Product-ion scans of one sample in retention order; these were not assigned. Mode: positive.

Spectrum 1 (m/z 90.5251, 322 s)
88.022 999
87.002 431
82.098 31
79.015 749

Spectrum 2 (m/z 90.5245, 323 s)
89.021 101
88.022 999
87.980 95
87.004 80
79.018 260

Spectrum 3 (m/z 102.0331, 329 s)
100.032 93
97.091 28
97.071 30
97.027 317
91.035 32
90.878 27
88.022 999
84.958 91
80.997 34
79.016 451
78.996 146

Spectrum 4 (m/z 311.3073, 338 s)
307.890 615
295.223 200
291.172 630
289.722 784
288.110 307
286.984 738
283.160 953
276.125 861
269.306 522
267.999 768
266.923 461
265.010 876
254.145 553
247.089 768
241.205 323
237.027 353
233.028 615
230.139 723
229.111 999
221.191 461
216.056 353
212.018 984
210.932 661
200.977 784
195.138 77
161.204 154
160.073 707
157.131 492
152.945 661

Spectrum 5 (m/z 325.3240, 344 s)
325.324 999
320.186 221
318.814 51
318.179 28
303.285 358
297.130 227
292.184 409
286.032 397
285.286 340
284.095 193
282.977 352
282.312 51
268.163 165
266.239 301
250.152 324
248.912 392
222.895 318
213.196 148
212.097 358
196.939 255
157.131 199
133.057 28

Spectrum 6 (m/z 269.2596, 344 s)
269.256 784
226.262 419
223.100 247
219.887 430
212.117 473
196.889 387
187.077 999
187.028 430
180.979 483
177.019 430
155.047 290
145.099 580
136.078 666
125.133 505
117.994 634
97.097 494

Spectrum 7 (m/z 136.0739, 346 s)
136.074 999
125.051 174
123.036 147
117.962 105
115.058 24
113.037 176
94.063 117

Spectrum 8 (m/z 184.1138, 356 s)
184.113 999
180.017 670
162.029 288
162.009 300
156.900 29
156.141 323
153.098 335
144.994 206
126.968 247
125.070 323
125.029 253
124.033 276
117.978 217
114.955 376
112.048 200
109.098 253
106.065 241
106.034 270
99.969 223
97.971 300
85.099 306
84.958 359

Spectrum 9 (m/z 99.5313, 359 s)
97.027 999
88.025 577
87.001 463
82.010 374
80.954 41
79.066 219
79.019 447

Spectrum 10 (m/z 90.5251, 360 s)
88.942 80
88.022 999
79.016 685

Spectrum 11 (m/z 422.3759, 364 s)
422.373 999
394.351 186
393.418 183
393.340 376
386.673 159
379.094 139
379.017 103
377.351 95
377.320 144
376.319 371
363.340 95
362.026 144
354.713 107
353.924 105
352.354 117
351.345 227
350.343 200
349.349 103
348.321 112
338.348 178
337.113 98
336.322 137
333.989 95
333.324 169
322.320 154
321.313 107
321.026 132
300.029 93
295.244 134
292.942 100
271.130 139
250.205 144
239.003 193
210.190 117
183.176 142
175.153 125

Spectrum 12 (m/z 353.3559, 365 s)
353.353 999
344.277 395
337.278 368
336.325 312
332.113 270
331.316 361
329.206 264
322.274 284
321.268 333
320.264 250
314.291 354
313.295 298
313.187 361
313.099 361
313.026 347
311.859 243
310.354 270
306.907 264
296.150 354
294.302 319
266.225 291
257.121 270
252.083 347
249.263 354
247.030 326
238.223 257
213.108 361
199.172 340
197.984 284
147.081 347
140.080 270
130.106 368
113.077 354
105.076 381
101.041 270
99.060 395

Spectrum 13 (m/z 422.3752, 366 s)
422.377 999
394.365 536
393.346 755
378.322 374
377.323 707
376.316 552
366.092 349
361.371 366
360.333 374
359.993 398
358.321 495
351.343 333
350.347 495
350.226 447
349.328 447
349.226 430
338.337 333
337.975 357
329.404 503
323.234 447
314.210 349
295.189 455
268.905 406
268.107 503
266.244 552
260.912 349
238.220 374
233.195 341
231.081 447
212.200 609
198.185 422
183.068 455
179.183 471
161.134 439
155.057 495
147.120 455

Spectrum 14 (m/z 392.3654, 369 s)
392.366 999
390.384 158
390.353 191
376.345 105
376.224 168
375.340 211
364.903 178
363.344 171
355.208 148
352.217 105
351.366 135
351.199 115
350.361 105
349.355 142
344.742 201
341.839 73
341.049 152
334.290 145
320.947 129
315.080 195
309.049 175
302.244 69
290.921 155
287.753 99
284.900 237
281.214 99
278.085 188
269.153 175
244.042 145
225.040 122
210.882 168
195.121 188
157.176 129
116.080 162
111.117 201

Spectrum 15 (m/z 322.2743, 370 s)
322.278 999
320.338 281
306.163 191
298.877 115
291.135 201
283.191 321
281.244 226
279.171 221
278.221 261
265.137 120
251.084 201
240.065 166
228.862 226
219.183 236
209.197 25
181.172 166
163.109 251
159.011 171
125.036 251

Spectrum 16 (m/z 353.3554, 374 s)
353.357 999
336.235 184
331.313 351
329.250 257
320.254 204
316.264 192
313.765 241
313.322 196
313.285 228
304.069 228
294.968 241
285.253 224
282.813 232
279.031 257
269.265 196
260.239 200
246.971 269
243.044 257
242.071 220
234.117 192
231.054 212
230.016 302
213.208 241
211.952 261
199.183 236
191.919 192
147.084 212
142.171 285
127.096 196
125.131 163
111.118 224
101.043 257
99.114 179
99.059 179
95.082 171
83.087 249

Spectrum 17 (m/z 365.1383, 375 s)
365.138 999
363.383 566
361.112 536
360.097 433
350.348 834
350.302 443
337.176 463
337.092 258
335.182 484
329.961 536
320.339 330
318.925 391
308.037 278
300.977 330
298.173 422
275.153 598
273.112 618
267.135 391
265.996 299
254.099 453
251.100 268
248.053 453
215.006 381
207.182 556
206.909 340
199.052 741
197.012 484
195.219 412
166.065 587
163.152 412
136.074 598
121.101 319
113.130 546
97.103 505

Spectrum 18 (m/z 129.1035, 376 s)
129.105 999
124.048 115
112.073 182
111.120 266

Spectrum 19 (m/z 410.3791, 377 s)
410.380 999
408.347 659
394.355 258
393.380 224
392.352 265
381.294 190
378.318 272
376.323 517
375.092 156
371.175 211
367.366 170
362.338 197
360.848 224
347.865 326
345.190 360
339.344 333
338.361 299
326.019 258
323.990 150
302.217 177
297.236 299
293.182 306
276.940 415
253.285 442
224.010 217
221.230 326
218.048 224
210.191 251
189.168 333
182.158 272
172.107 326
152.160 408
142.164 258
121.103 245
111.118 428
96.923 197

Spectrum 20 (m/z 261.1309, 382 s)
261.133 999
245.105 264
244.110 235
210.949 390
190.121 344
184.100 92
150.084 264
144.000 321
107.973 218

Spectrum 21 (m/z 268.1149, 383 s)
268.111 999
260.033 361
257.067 76
226.124 278
223.198 146
221.145 486
212.074 250
205.136 458
194.078 284
178.885 368
172.106 222
163.027 270
155.052 312
137.133 326

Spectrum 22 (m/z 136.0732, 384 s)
136.073 999
119.931 67
117.960 99
98.987 143

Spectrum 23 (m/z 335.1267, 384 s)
335.126 999
331.927 139
318.891 144
297.934 160
295.811 26
293.231 180
284.242 319
277.253 340
275.207 216
275.089 227
265.198 26
258.059 144
255.059 273
247.886 273
245.878 206
243.188 335
222.954 160
220.878 211
193.124 165
164.924 227
161.040 278
115.859 26

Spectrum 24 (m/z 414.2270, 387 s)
412.361 118
412.152 131
382.661 99
380.913 16
371.194 188
369.097 105
351.341 144
347.176 96
346.191 83
344.879 102
343.218 147
331.042 182
319.138 166
318.144 166
314.837 140
310.156 166
309.165 188
304.169 207
303.885 16
302.148 278
301.144 999
300.202 124
276.064 124
272.173 185
268.111 80
265.168 223
261.151 166
242.010 83
232.817 109
220.941 182
212.981 112
183.050 140
179.083 185
127.132 102
116.967 147

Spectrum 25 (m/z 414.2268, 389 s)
412.373 84
412.340 122
391.209 13
391.099 89
385.301 111
385.118 111
372.175 111
371.185 111
366.949 78
355.088 84
349.004 89
340.215 146
338.264 13
333.124 165
316.981 46
316.097 97
311.230 95
303.150 149
302.203 167
302.146 224
301.211 84
301.143 999
284.701 13
279.054 146
265.149 86
241.227 78
228.997 119
218.056 13
193.229 13
158.192 13
148.968 89
136.071 92
95.083 146
82.947 151

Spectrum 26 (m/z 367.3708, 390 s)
367.371 937
365.355 952
365.199 265
352.284 531
351.342 999
350.275 671
350.178 343
346.823 265
346.161 843
345.166 734
344.985 156
327.200 577
312.354 78
306.949 453
301.139 484
270.956 78
254.098 687
246.773 671
243.887 609
224.888 203
222.948 640
197.165 531
197.014 999
189.160 749
168.136 609
163.091 624
161.119 952
161.015 593
140.141 562
136.011 905
131.090 983
112.111 890

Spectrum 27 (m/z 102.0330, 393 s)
100.028 195
98.028 18
97.066 37
97.026 439
91.022 170
88.065 33
88.025 435
84.958 192
80.996 343
79.017 999

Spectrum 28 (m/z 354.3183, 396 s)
354.319 999
350.324 511
349.312 452
333.012 416
332.294 559
331.303 951
324.924 440
321.240 666
315.189 583
313.308 714
312.952 452
312.228 595
310.312 476
295.224 714
289.902 500
288.921 535
275.277 619
269.261 702
244.139 535
243.136 488
239.156 464
231.142 726
223.079 476
218.918 404
194.084 797
182.896 416
173.096 595
172.091 428
167.186 690
161.134 464
148.079 464
134.979 488
129.101 511
127.035 607
97.101 500
95.086 452

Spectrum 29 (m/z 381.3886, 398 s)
381.386 999
363.309 536
355.190 599
353.936 473
353.345 284
351.334 484
350.273 294
346.232 368
345.240 505
343.286 526
340.885 389
339.261 305
339.158 358
339.023 358
335.281 379
331.220 294
324.248 400
324.209 421
311.165 305
308.338 431
302.144 515
279.161 515
270.009 536
268.124 536
254.251 526
251.081 389
240.913 768
240.271 294
234.135 358
203.060 789
186.115 505
186.008 358
185.970 347
185.168 494
165.922 463
155.117 400

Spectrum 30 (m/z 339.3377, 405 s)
339.337 999
337.329 192
337.303 301
315.998 192
299.020 224
294.179 154
286.247 269
281.230 282
261.893 230
236.204 391
228.122 275
226.953 263
225.156 429
223.150 199
212.140 275
196.902 199
188.000 269
187.779 32
181.198 166
162.140 256
137.128 243

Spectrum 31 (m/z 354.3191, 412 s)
354.320 923
352.350 194
352.302 265
332.303 265
331.307 999
320.246 292
313.298 259
310.298 254
306.256 200
302.243 227
301.256 227
295.285 194
294.015 221
277.253 189
273.285 281
267.235 189
266.280 270
239.085 243
230.136 297
226.151 211
225.195 313
220.934 216
218.926 513
212.137 216
193.151 200
168.180 297
156.173 329
147.115 308
142.111 221
125.033 340
114.079 189
103.058 340
101.069 319
101.043 373
100.066 313
99.068 259

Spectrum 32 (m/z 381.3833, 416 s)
379.372 450
373.222 914
365.192 352
364.318 549
363.113 450
362.215 507
360.348 450
343.130 492
339.212 535
338.385 999
338.336 520
336.154 746
333.971 520
325.099 520
321.249 718
321.122 661
319.293 253
318.168 450
307.304 450
304.252 563
293.269 520
267.154 675
255.132 732
242.919 211
238.091 183
175.040 619
161.136 746
137.140 520
107.068 563
97.099 928
83.083 718
83.021 675

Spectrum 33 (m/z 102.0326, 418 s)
100.035 225
98.117 17
97.029 148
88.023 999
87.930 97
84.962 181
79.016 154

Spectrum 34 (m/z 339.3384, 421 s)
339.341 999
337.233 271
336.415 251
297.334 271
295.219 165
294.267 357
283.223 232
281.186 337
280.313 225
276.978 212
272.850 205
269.100 165
267.901 33
266.922 146
244.026 304
227.117 384
213.235 357
188.157 238
112.121 232
97.994 311
96.919 225

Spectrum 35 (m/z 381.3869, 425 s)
381.383 999
379.343 242
379.250 336
377.908 203
377.703 312
366.329 336
358.058 226
357.205 390
354.317 359
341.347 367
338.342 281
337.326 250
335.313 258
323.117 297
321.329 406
319.283 258
305.287 265
301.146 554
296.113 297
291.149 398
280.131 289
268.270 367
268.130 226
267.197 180
258.015 281
249.219 414
233.011 133
231.109 375
205.102 148
195.024 328
177.154 273
176.126 180
85.105 640

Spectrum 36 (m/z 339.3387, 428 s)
339.341 999
337.104 432
327.689 394
322.301 413
308.250 355
281.717 86
281.227 86
280.854 538
275.967 355
275.267 692
275.040 298
225.091 355
224.081 336
223.124 461
199.155 48
192.898 48
168.172 500
133.098 307
122.008 48
116.108 423

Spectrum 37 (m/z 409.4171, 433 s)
409.417 885
407.415 295
407.333 303
394.939 235
391.356 250
377.324 605
376.320 764
375.338 227
373.242 515
372.969 484
370.003 348
365.356 333
365.185 114
351.110 303
348.322 999
339.213 235
338.340 371
326.841 333
322.674 129
321.141 386
317.269 235
298.863 114
294.268 235
281.241 379
278.248 363
265.160 363
262.225 189
239.212 197
220.167 288
219.050 394
195.116 340
194.129 318
171.135 348
155.057 235
149.126 272
113.096 401

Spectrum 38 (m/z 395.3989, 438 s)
393.360 999
378.332 559
377.326 779
376.320 119
374.210 728
372.289 406
371.177 610
368.909 423
354.279 406
352.194 508
348.332 474
335.294 576
334.814 711
329.376 305
326.851 644
315.133 762
304.186 813
299.051 694
298.237 711
293.235 525
284.135 491
257.054 85
250.224 271
231.211 711
212.111 237
210.995 423
185.213 525
180.137 745
173.898 85
163.004 898
162.074 762
145.049 728

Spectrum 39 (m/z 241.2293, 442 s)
241.230 513
239.138 265
239.067 362
231.132 583
223.180 133
218.083 451
205.216 292
199.029 327
185.111 530
183.052 407
169.138 477
159.091 398
141.172 398
135.136 539
113.134 575
85.099 999

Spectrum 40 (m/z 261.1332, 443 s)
258.072 758
256.271 982
225.175 482
202.907 672
186.110 809
184.100 999
169.154 809
161.076 948
157.059 845
129.094 879

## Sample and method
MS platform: maXis
Run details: method: C18 reversed-phase, positive mode, maXis; run type: blank
Project: Skin of the Hadza - C18-LC-MS/MS Positive Polarity
Keywords: food, honey, plants, environment
